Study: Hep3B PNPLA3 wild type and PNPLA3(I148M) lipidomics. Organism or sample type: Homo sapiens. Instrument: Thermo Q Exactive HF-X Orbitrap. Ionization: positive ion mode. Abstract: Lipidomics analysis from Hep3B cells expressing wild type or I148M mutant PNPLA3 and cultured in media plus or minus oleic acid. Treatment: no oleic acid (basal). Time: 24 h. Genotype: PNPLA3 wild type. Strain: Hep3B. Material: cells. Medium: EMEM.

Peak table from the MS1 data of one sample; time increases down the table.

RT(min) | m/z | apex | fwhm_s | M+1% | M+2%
19.95 | 1611.4432 | 1.3e6 | 8 | - | -
19.95 | 282.2787 | 1.2e6 | 11 | - | -
19.95 | 1657.4314 | 1.1e6 | 4 | - | -
19.95 | 1765.5208 | 1.1e6 | 9 | 102 | -
19.95 | 1004.8273 | 1.0e6 | 4 | - | -
19.95 | 964.8257 | 9.8e5 | 9 | - | -
19.97 | 1663.4737 | 3.9e6 | 7 | 118 | 71
19.97 | 1651.4734 | 3.7e6 | 6 | 141 | 73
19.97 | 943.7138 | 3.7e6 | 5 | 86 | -
19.97 | 684.6113 | 2.3e6 | 153 | - | -
19.97 | 1739.5057 | 2.2e6 | 6 | 143 | 101
19.97 | 214.4043 | 2.0e6 | 11 | - | -
19.97 | 1630.4117 | 1.5e6 | 6 | 83 | -
19.97 | 827.7484 | 1.4e6 | 6 | - | -
19.97 | 649.5184 | 1.2e6 | 4 | - | -
19.97 | 701.5822 | 9.7e5 | 6 | - | -
19.97 | 1643.4176 | 8.3e5 | 11 | - | -
19.97 | 202.1807 | 7.6e5 | 12 | - | -
19.97 | 208.6849 | 7.1e5 | 3 | - | -
19.97 | 1266.1309 | 7.0e5 | 19 | - | -
19.97 | 208.6899 | 5.9e5 | 6 | - | -
19.98 | 1625.4581 | 4.5e6 | 5 | 127 | 81
19.98 | 1599.4434 | 4.5e6 | 4 | 106 | 72
19.98 | 829.6676 | 3.9e6 | 7 | - | -
19.98 | 1713.4916 | 3.8e6 | 5 | 125 | 99
19.98 | 1751.5058 | 1.5e6 | 5 | 157 | 87
19.98 | 1476.0709 | 1.5e6 | 16 | - | -
19.98 | 815.5019 | 1.4e6 | 4 | - | -
19.98 | 802.0580 | 1.3e6 | 4 | - | -
19.98 | 931.0320 | 1.2e6 | 4 | - | -
19.98 | 1694.4392 | 1.0e6 | 8 | - | -
19.98 | 1000.8950 | 9.6e5 | 11 | - | -
19.98 | 1668.4293 | 9.1e5 | 8 | - | -
19.98 | 760.6740 | 8.5e5 | 18 | - | -
19.98 | 1804.5360 | 8.0e5 | 6 | - | -
19.99 | 537.4871 | 6.1e6 | 6 | 35 | -
19.99 | 561.4870 | 5.3e6 | 7 | 40 | -
19.99 | 509.4559 | 5.2e6 | 7 | 53 | -
19.99 | 1687.4744 | 4.3e6 | 4 | 86 | 88
19.99 | 1637.4593 | 2.6e6 | 8 | 149 | 59
19.99 | 624.5063 | 2.4e6 | 4 | - | -
19.99 | 1777.5174 | 1.8e6 | 5 | 79 | -
19.99 | 904.6713 | 1.7e6 | 4 | - | -
19.99 | 962.8165 | 1.5e6 | 18 | 71 | -
19.99 | 888.9706 | 1.4e6 | 4 | - | -
19.99 | 829.7262 | 1.3e6 | 9 | - | -
19.99 | 384.3256 | 1.1e6 | 26 | - | -
19.99 | 224.1884 | 1.0e6 | 4 | - | -
19.99 | 1604.3968 | 8.9e5 | 10 | 112 | -
19.99 | 256.2631 | 6.0e5 | 19 | - | -
20.01 | 917.6985 | 5.1e6 | 5 | 72 | -
20.01 | 952.7931 | 3.9e6 | 4 | 69 | -
20.01 | 623.5028 | 3.4e6 | 5 | - | -
20.01 | 1573.4258 | 2.3e6 | 4 | 87 | -
20.01 | 1725.4887 | 1.3e6 | 6 | 115 | -
20.01 | 1612.4456 | 1.3e6 | 9 | 70 | -
20.01 | 702.5359 | 1.2e6 | 25 | - | -
20.01 | 211.1325 | 6.8e5 | 18 | - | -
20.02 | 787.6778 | 4.7e6 | 4 | 51 | -
20.02 | 1449.0507 | 2.9e6 | 17 | - | -
20.02 | 803.6523 | 1.8e6 | 4 | - | -
20.02 | 830.6709 | 1.5e6 | 10 | - | -
20.02 | 1026.8474 | 9.3e5 | 5 | - | -
20.02 | 806.7963 | 8.2e5 | 6 | - | -
20.04 | 936.8003 | 5.3e6 | 8 | 85 | 52
20.04 | 1027.8494 | 1.4e6 | 7 | - | -
20.04 | 1005.8552 | 9.8e5 | 7 | - | -
20.05 | 881.6992 | 2.6e6 | 4 | 51 | -
20.05 | 718.6457 | 2.3e6 | 148 | - | -
20.05 | 891.7394 | 1.9e6 | 8 | 50 | -
20.05 | 587.5025 | 1.2e6 | 5 | 42 | -
20.05 | 743.6767 | 6.5e5 | 6 | - | -
20.05 | 226.9512 | 4.9e5 | 6 | - | -
20.07 | 865.7252 | 6.6e6 | 6 | 55 | 20
20.07 | 825.6934 | 3.7e6 | 5 | - | -
20.07 | 916.7937 | 2.2e6 | 5 | 74 | -
20.07 | 841.6678 | 1.4e6 | 4 | 75 | -
20.07 | 688.5201 | 8.3e5 | 9 | - | -
20.07 | 1445.0199 | 6.1e5 | 4 | 90 | -
20.08 | 955.7702 | 3.3e6 | 6 | 79 | 23
20.08 | 1006.8468 | 1.3e6 | 5 | - | -
20.08 | 217.1044 | 1.2e6 | 24 | - | -
20.08 | 708.6089 | 6.8e5 | 6 | - | -
20.08 | 723.5110 | 5.6e5 | 5 | - | -
20.10 | 419.3150 | 1.3e6 | 9 | - | -
20.10 | 971.7447 | 1.2e6 | 5 | 77 | -
20.10 | 1768.5377 | 7.8e5 | 6 | - | -
20.10 | 1027.9108 | 7.4e5 | 4 | - | -
20.10 | 953.7595 | 7.1e5 | 4 | - | -
20.10 | 659.5134 | 6.4e5 | 6 | - | -
20.10 | 468.3890 | 5.8e5 | 7 | - | -
20.10 | 725.6082 | 5.6e5 | 5 | - | -
20.10 | 681.4820 | 5.6e5 | 5 | - | -
20.10 | 1267.1380 | 4.9e5 | 5 | - | -
20.11 | 945.7299 | 4.2e6 | 6 | 64 | 27
20.11 | 980.8255 | 3.8e6 | 6 | 65 | -
20.11 | 653.5498 | 1.3e6 | 4 | - | -
20.11 | 1742.5227 | 1.2e6 | 17 | - | -
20.11 | 452.3939 | 7.4e5 | 11 | - | -
20.11 | 615.4864 | 6.4e5 | 4 | - | -
20.13 | 940.8324 | 2.4e6 | 4 | 62 | -
20.13 | 907.7738 | 1.3e6 | 5 | - | -
20.13 | 1831.5665 | 1.2e6 | 4 | 150 | -
20.13 | 966.8465 | 1.1e6 | 6 | - | -
20.13 | 1811.5158 | 9.3e5 | 4 | - | -
20.13 | 504.0404 | 8.5e5 | 8 | - | -
20.13 | 726.6907 | 7.7e5 | 9 | - | -
20.13 | 313.1428 | 6.2e5 | 23 | - | -
20.13 | 231.2019 | 5.4e5 | 4 | - | -
20.14 | 919.7144 | 6.8e6 | 5 | 67 | 26
20.14 | 1779.5397 | 3.8e6 | 4 | 100 | 106
20.14 | 1805.5519 | 2.9e6 | 4 | 142 | 86
20.14 | 939.8131 | 1.7e6 | 4 | - | -
20.14 | 878.7798 | 1.5e6 | 4 | - | -
20.14 | 369.3509 | 1.4e6 | 5 | - | -
20.14 | 732.5502 | 1.3e6 | 23 | - | -
20.14 | 801.6930 | 1.2e6 | 4 | - | -
20.14 | 719.6486 | 1.1e6 | 130 | - | -
20.14 | 965.8280 | 8.3e5 | 8 | - | -
20.14 | 218.2112 | 7.7e5 | 26 | - | -
20.16 | 599.5024 | 3.7e6 | 4 | - | -
20.16 | 625.5179 | 3.3e6 | 6 | 56 | -
20.16 | 1753.5240 | 3.1e6 | 3 | - | -
20.16 | 893.6988 | 3.0e6 | 4 | - | -
20.16 | 1026.8476 | 1.6e6 | 4 | - | -
20.16 | 890.9571 | 1.2e6 | 4 | - | -
20.16 | 224.6981 | 8.7e5 | 4 | - | -
20.17 | 930.8105 | 4.4e6 | 3 | - | -
20.17 | 895.7132 | 2.8e6 | 3 | - | -
20.17 | 903.8015 | 1.8e6 | 4 | - | -
20.19 | 1703.5064 | 6.0e6 | 4 | 132 | -
20.19 | 869.6991 | 4.7e6 | 5 | 64 | -
20.19 | 885.8237 | 2.8e6 | 3 | - | -
20.20 | 856.8090 | 3.9e6 | 4 | - | -
20.20 | 1665.4903 | 3.5e6 | 3 | - | -
20.20 | 890.8137 | 2.2e6 | 5 | - | -
20.21 | 214.4027 | 5.6e6 | 10 | - | -
20.21 | 855.7340 | 4.1e6 | 7 | - | -
20.21 | 889.7967 | 3.2e6 | 6 | - | -
20.23 | 1658.4465 | 5.4e6 | 10 | 118 | -
20.23 | 856.0491 | 5.2e6 | 4 | - | -
20.23 | 841.5824 | 5.0e6 | 4 | - | -
20.23 | 879.7845 | 4.2e6 | 10 | - | -
20.23 | 842.5732 | 3.1e6 | 9 | - | -
20.23 | 857.0640 | 3.0e6 | 4 | - | -
20.23 | 212.1883 | 2.8e6 | 12 | - | -
20.23 | 212.4442 | 1.6e6 | 5 | - | -
20.24 | 815.8926 | 5.2e6 | 7 | - | -
20.24 | 843.6842 | 3.6e6 | 12 | - | -
20.24 | 212.1940 | 2.5e6 | 12 | - | -
20.24 | 205.9407 | 2.3e6 | 5 | - | -
20.24 | 205.9356 | 2.1e6 | 6 | - | -
20.24 | 832.7449 | 2.0e6 | 4 | - | -
20.24 | 831.7365 | 1.9e6 | 6 | - | -
20.27 | 205.6845 | 3.0e6 | 9 | - | -
20.27 | 853.7681 | 2.9e6 | 5 | - | -
20.27 | 823.1806 | 2.9e6 | 4 | - | -
20.27 | 205.6901 | 2.8e6 | 8 | - | -
20.27 | 822.3086 | 2.3e6 | 4 | - | -
20.29 | 1632.4244 | 5.8e6 | 8 | 128 | 43
20.29 | 1606.4106 | 5.1e6 | 4 | 140 | 71
20.29 | 803.3575 | 2.9e6 | 4 | - | -
20.29 | 910.7856 | 2.8e6 | 4 | - | -
20.29 | 790.2003 | 2.3e6 | 4 | - | -
20.29 | 302.7943 | 1.7e6 | 7 | - | -
20.30 | 214.3994 | 4.1e6 | 12 | - | -
20.30 | 1730.5242 | 2.3e6 | 5 | - | -
20.32 | 882.3988 | 2.7e6 | 10 | - | -
20.32 | 218.6923 | 1.5e6 | 5 | - | -
20.33 | 1684.4625 | 3.6e6 | 5 | 114 | 75
20.33 | 495.4404 | 2.7e6 | 4 | - | -
20.33 | 703.6556 | 1.4e6 | 14 | - | -
20.33 | 218.6977 | 1.4e6 | 5 | - | -
20.33 | 701.6536 | 1.1e6 | 13 | - | -
20.35 | 860.7682 | 6.8e6 | 5 | 76 | -
20.35 | 848.8460 | 5.0e6 | 5 | 58 | -
20.35 | 848.6927 | 4.4e6 | 5 | - | -
20.35 | 964.8324 | 4.3e6 | 9 | 57 | -
20.35 | 1711.4804 | 3.5e6 | 5 | 64 | -
20.35 | 848.8923 | 2.3e6 | 5 | - | -
20.35 | 897.7193 | 1.7e6 | 6 | - | -
20.36 | 665.5975 | 4.8e6 | 26 | - | -
20.36 | 930.8088 | 4.5e6 | 10 | 66 | -
20.36 | 1757.5506 | 3.1e6 | 10 | - | -
20.36 | 668.6160 | 2.5e6 | 66 | - | -
20.36 | 570.4571 | 2.0e6 | 54 | - | -
20.38 | 1667.5062 | 3.6e6 | 12 | 137 | 68
20.38 | 1641.4890 | 2.6e6 | 11 | 93 | 78
20.38 | 857.0601 | 2.0e6 | 6 | - | -
20.38 | 903.7411 | 1.5e6 | 4 | - | -
20.38 | 556.4414 | 1.3e6 | 20 | - | -
20.38 | 1673.4639 | 9.7e5 | 4 | - | -
20.38 | 701.5821 | 8.5e5 | 4 | - | -
20.39 | 834.7548 | 2.6e6 | 8 | 71 | -
20.39 | 684.6115 | 2.4e6 | 22 | - | -
20.39 | 658.5098 | 1.6e6 | 22 | - | -
20.39 | 725.6878 | 1.3e6 | 6 | - | -
20.39 | 679.6347 | 7.1e5 | 6 | - | -
20.41 | 956.8264 | 4.3e6 | 5 | 49 | -
20.41 | 1758.5546 | 3.8e6 | 9 | 68 | 43
20.41 | 921.7294 | 3.3e6 | 5 | 62 | -
20.41 | 627.5340 | 3.1e6 | 8 | 46 | -
20.41 | 565.5173 | 2.3e6 | 5 | - | -
20.41 | 963.9059 | 1.8e6 | 22 | - | -
20.41 | 1737.4980 | 1.7e6 | 7 | - | -
20.41 | 908.7564 | 1.6e6 | 4 | - | -
20.41 | 892.9520 | 1.5e6 | 4 | - | -
20.41 | 883.7722 | 1.4e6 | 4 | - | -
20.41 | 1451.0667 | 1.4e6 | 13 | - | -
20.41 | 644.4945 | 1.2e6 | 5 | - | -
20.42 | 895.7148 | 3.6e6 | 9 | 65 | -
20.42 | 1784.5720 | 1.8e6 | 8 | - | -
20.42 | 759.6719 | 1.7e6 | 20 | - | -
20.44 | 893.7560 | 5.6e6 | 5 | 64 | 26
20.44 | 944.8269 | 2.5e6 | 4 | - | -
20.44 | 729.6578 | 2.2e6 | 11 | - | -
20.44 | 666.6581 | 2.0e6 | 21 | - | -
20.44 | 700.6062 | 1.5e6 | 21 | - | -
20.44 | 717.6141 | 1.0e6 | 6 | - | -
20.45 | 1719.5375 | 6.6e6 | 9 | 141 | 70
20.45 | 977.8345 | 4.9e6 | 8 | - | -
20.45 | 1745.5520 | 4.5e6 | 11 | 122 | 87
20.45 | 718.6457 | 2.5e6 | 22 | - | -
20.45 | 1725.4975 | 1.8e6 | 7 | - | -
20.45 | 1698.4801 | 1.6e6 | 9 | 70 | -
20.45 | 1750.5093 | 1.3e6 | 7 | - | -
20.45 | 290.2686 | 6.9e5 | 5 | - | -
20.47 | 1693.5215 | 5.6e6 | 12 | 104 | 74
20.47 | 883.7147 | 5.5e6 | 6 | 67 | 24
20.47 | 855.4281 | 3.7e6 | 5 | - | -
20.47 | 870.2364 | 3.6e6 | 5 | - | -
20.47 | 1713.4946 | 3.5e6 | 4 | - | -
20.47 | 1028.8640 | 3.2e6 | 6 | 57 | -
20.47 | 663.4533 | 2.6e6 | 26 | - | -
20.47 | 856.4194 | 2.3e6 | 5 | - | -
20.47 | 846.7599 | 8.2e5 | 5 | - | -
20.47 | 512.2993 | 7.6e5 | 7 | - | -
20.48 | 215.6921 | 1.6e6 | 5 | - | -
20.48 | 482.4046 | 1.4e6 | 21 | - | -
20.48 | 215.6980 | 1.3e6 | 5 | - | -
20.48 | 215.9488 | 1.2e6 | 3 | - | -
20.48 | 726.6896 | 1.1e6 | 10 | - | -
20.48 | 730.6596 | 9.8e5 | 13 | - | -
20.48 | 282.2787 | 8.7e5 | 15 | - | -
20.50 | 591.5340 | 5.3e6 | 6 | 46 | -
20.50 | 1686.4703 | 3.8e6 | 3 | 136 | 94
20.50 | 209.1940 | 1.5e6 | 6 | - | -
20.50 | 215.9433 | 1.1e6 | 3 | - | -
20.50 | 1774.5839 | 1.1e6 | 12 | - | -
20.51 | 857.6987 | 6.3e6 | 6 | 57 | 22
20.51 | 1660.4569 | 4.0e6 | 4 | 135 | 86
20.51 | 209.4394 | 1.2e6 | 4 | - | -
20.51 | 209.4446 | 1.1e6 | 4 | - | -
20.53 | 829.7405 | 4.2e6 | 6 | - | -
20.53 | 843.8884 | 4.2e6 | 6 | - | -
20.53 | 830.7310 | 2.4e6 | 6 | - | -
20.53 | 844.9043 | 2.4e6 | 5 | - | -
20.53 | 1744.5433 | 1.9e6 | 3 | - | -
20.53 | 209.1885 | 1.3e6 | 6 | - | -
20.53 | 580.5379 | 1.2e6 | 3 | - | -
20.53 | 644.4940 | 1.2e6 | 8 | - | -
20.53 | 352.2452 | 7.8e5 | 6 | - | -
20.54 | 866.7792 | 6.4e6 | 4 | 50 | 18
20.54 | 1603.4745 | 5.4e6 | 3 | 120 | -
20.54 | 1634.4420 | 2.7e6 | 3 | 123 | -
20.54 | 669.6252 | 9.8e5 | 14 | - | -
20.54 | 922.7346 | 9.4e5 | 4 | - | -
20.55 | 1002.8480 | 6.5e6 | 5 | 76 | -
20.55 | 1771.5689 | 3.4e6 | 8 | 100 | 66
20.55 | 831.6825 | 2.8e6 | 4 | 58 | -
20.55 | 929.7574 | 2.4e6 | 4 | 63 | -
20.55 | 1797.5840 | 1.5e6 | 9 | 167 | -
20.55 | 218.2111 | 9.9e5 | 8 | - | -
20.57 | 905.7559 | 3.8e6 | 5 | - | -
20.57 | 983.8040 | 2.3e6 | 4 | 88 | -
20.57 | 313.3207 | 1.9e6 | 25 | - | -
20.57 | 909.7284 | 1.3e6 | 6 | - | -
20.57 | 944.8267 | 1.3e6 | 5 | - | -
20.57 | 600.4676 | 1.2e6 | 13 | - | -
20.57 | 615.5339 | 1.0e6 | 8 | - | -
20.57 | 895.7142 | 1.0e6 | 4 | - | -
20.57 | 565.5663 | 9.7e5 | 5 | - | -
20.57 | 746.5617 | 9.4e5 | 7 | - | -
20.57 | 707.6065 | 7.3e5 | 9 | - | -
20.58 | 1005.8613 | 3.9e6 | 7 | 54 | -
20.58 | 853.7260 | 2.0e6 | 3 | - | -
20.58 | 1824.6049 | 1.3e6 | 4 | - | -
20.58 | 747.6619 | 9.9e5 | 6 | - | -
20.58 | 338.3413 | 9.9e5 | 6 | - | -
20.58 | 234.0968 | 7.4e5 | 4 | - | -
20.60 | 973.7616 | 5.8e6 | 5 | 58 | 25
20.60 | 1008.8568 | 5.3e6 | 5 | 84 | 31
20.60 | 1888.6355 | 3.6e6 | 4 | - | -
20.60 | 935.8050 | 2.5e6 | 5 | - | -
20.60 | 994.8791 | 2.3e6 | 4 | 75 | -
20.60 | 944.2888 | 2.2e6 | 4 | - | -
20.60 | 724.6041 | 2.2e6 | 21 | - | -
20.60 | 961.4911 | 2.1e6 | 5 | - | -
20.60 | 679.5662 | 1.9e6 | 5 | 64 | -
20.60 | 526.4309 | 1.8e6 | 20 | - | -
20.60 | 962.5079 | 1.5e6 | 4 | - | -
20.60 | 945.2776 | 1.5e6 | 4 | - | -
20.60 | 663.6399 | 8.7e5 | 5 | - | -
20.60 | 679.6344 | 7.8e5 | 5 | - | -
20.60 | 713.6537 | 7.8e5 | 5 | - | -
20.62 | 653.5499 | 4.4e6 | 5 | 48 | -
20.62 | 687.6302 | 2.5e6 | 10 | - | -
20.62 | 1861.6180 | 2.4e6 | 5 | 133 | 82
20.62 | 658.5954 | 1.7e6 | 20 | - | -
20.62 | 419.3151 | 1.6e6 | 14 | - | -
20.62 | 725.6879 | 1.5e6 | 8 | - | -
20.62 | 760.5820 | 1.1e6 | 19 | - | -
20.62 | 630.6181 | 1.1e6 | 5 | - | -
20.62 | 886.8581 | 8.5e5 | 5 | - | -
20.63 | 940.8304 | 5.9e6 | 7 | 82 | 35
20.63 | 947.7446 | 5.6e6 | 5 | 72 | 33
20.63 | 982.8419 | 5.1e6 | 5 | - | -
20.63 | 1004.8625 | 3.9e6 | 9 | - | -
20.63 | 1836.6046 | 2.7e6 | 5 | 74 | -
20.63 | 204.0976 | 9.3e5 | 9 | - | -
20.63 | 919.7693 | 8.5e5 | 5 | - | -
20.63 | 231.7061 | 7.9e5 | 4 | - | -
20.64 | 664.4560 | 1.5e6 | 16 | - | -
20.66 | 958.8406 | 6.1e6 | 3 | - | -
20.66 | 923.7442 | 4.9e6 | 3 | 87 | -
20.66 | 1811.6012 | 4.3e6 | 5 | 133 | 69
20.67 | 1573.3841 | 6.7e6 | 3 | 117 | -
20.67 | 897.7314 | 6.6e6 | 3 | 43 | -
20.67 | 1785.5819 | 5.1e6 | 3 | 156 | -
20.69 | 918.8438 | 4.1e6 | 4 | - | -
20.70 | 1759.5701 | 6.2e6 | 4 | 132 | -
20.70 | 219.1958 | 3.2e6 | 5 | - | -
20.70 | 219.2023 | 3.2e6 | 5 | - | -
20.70 | 885.4619 | 2.5e6 | 4 | - | -
20.70 | 870.2451 | 2.4e6 | 4 | - | -
20.70 | 219.4467 | 2.3e6 | 4 | - | -
20.72 | 869.2524 | 4.9e6 | 7 | - | -
20.72 | 884.4473 | 4.7e6 | 4 | - | -
20.75 | 858.0923 | 6.5e6 | 6 | - | -
20.75 | 214.3988 | 4.4e6 | 7 | - | -
20.75 | 844.5613 | 4.2e6 | 8 | - | -
20.75 | 859.1077 | 4.1e6 | 5 | - | -
20.75 | 907.8156 | 3.2e6 | 14 | - | -
20.75 | 212.6980 | 3.1e6 | 7 | - | -
20.75 | 212.9486 | 2.5e6 | 6 | - | -
20.75 | 212.9431 | 2.3e6 | 4 | - | -
20.76 | 1689.4929 | 6.6e6 | 5 | 84 | -
20.76 | 212.6921 | 3.8e6 | 6 | - | -
20.76 | 302.7923 | 2.7e6 | 11 | - | -
20.78 | 871.7150 | 3.9e6 | 11 | 55 | -
20.78 | 606.5513 | 2.4e6 | 11 | - | -
20.78 | 825.1985 | 1.7e6 | 7 | - | -
20.79 | 818.8753 | 4.0e6 | 4 | - | -
20.79 | 206.4393 | 2.4e6 | 4 | - | -
20.81 | 214.4014 | 6.3e6 | 7 | - | -
20.81 | 1662.4742 | 4.4e6 | 5 | - | -
20.81 | 206.1884 | 2.7e6 | 4 | - | -
20.81 | 978.8474 | 1.7e6 | 3 | - | -
20.82 | 206.1941 | 3.1e6 | 5 | - | -
20.82 | 908.8192 | 1.5e6 | 6 | - | -
20.84 | 966.8478 | 6.8e6 | 5 | 68 | 26
20.84 | 845.6989 | 6.1e6 | 6 | 37 | 23
20.84 | 601.5187 | 2.8e6 | 4 | - | -
20.85 | 1761.5857 | 3.5e6 | 5 | - | -
20.85 | 888.8002 | 3.4e6 | 5 | 74 | -
20.85 | 963.9058 | 1.8e6 | 21 | - | -
20.85 | 1787.6001 | 1.5e6 | 6 | - | -
20.85 | 958.8441 | 1.5e6 | 8 | - | -
20.85 | 1677.4941 | 1.4e6 | 4 | - | -
20.87 | 1697.5527 | 5.0e6 | 10 | 122 | 78
20.87 | 1671.5362 | 4.9e6 | 5 | 131 | 71
20.87 | 932.8254 | 4.8e6 | 4 | 68 | -
20.87 | 898.7325 | 2.2e6 | 5 | - | -
20.87 | 496.4208 | 1.2e6 | 18 | - | -
20.87 | 669.6248 | 9.4e5 | 15 | - | -
20.88 | 1723.5671 | 4.3e6 | 8 | 118 | 72
20.88 | 908.7748 | 2.8e6 | 10 | 49 | -
20.88 | 1645.5231 | 1.6e6 | 8 | 141 | -
20.88 | 704.6301 | 1.6e6 | 20 | - | -
20.90 | 1749.5836 | 2.5e6 | 10 | 154 | -
20.90 | 1704.5109 | 8.0e5 | 5 | - | -
20.91 | 690.6181 | 6.7e6 | 5 | 51 | -
20.91 | 862.7846 | 5.8e6 | 5 | 55 | -
20.91 | 843.7406 | 5.3e6 | 5 | - | -
20.91 | 921.7860 | 3.1e6 | 5 | 72 | -
20.91 | 1004.8646 | 2.1e6 | 5 | 82 | -
20.91 | 1497.3538 | 1.3e6 | 5 | 138 | -
20.91 | 655.5658 | 8.8e5 | 6 | - | -
20.91 | 468.3887 | 7.1e5 | 5 | - | -
20.92 | 907.7711 | 4.3e6 | 8 | - | -
20.92 | 933.7877 | 3.9e6 | 6 | 67 | -
20.92 | 1801.6164 | 2.0e6 | 12 | 102 | 87
20.92 | 1789.6134 | 1.7e6 | 8 | 112 | 66
20.92 | 923.7439 | 1.5e6 | 6 | - | -
20.92 | 1702.5073 | 1.2e6 | 6 | - | -
20.92 | 713.6549 | 9.9e5 | 15 | - | -
20.92 | 701.6546 | 9.8e5 | 10 | - | -
20.92 | 949.7596 | 9.4e5 | 5 | - | -
20.94 | 914.8168 | 6.4e6 | 5 | 57 | -
20.94 | 911.7447 | 5.8e6 | 5 | 51 | 24
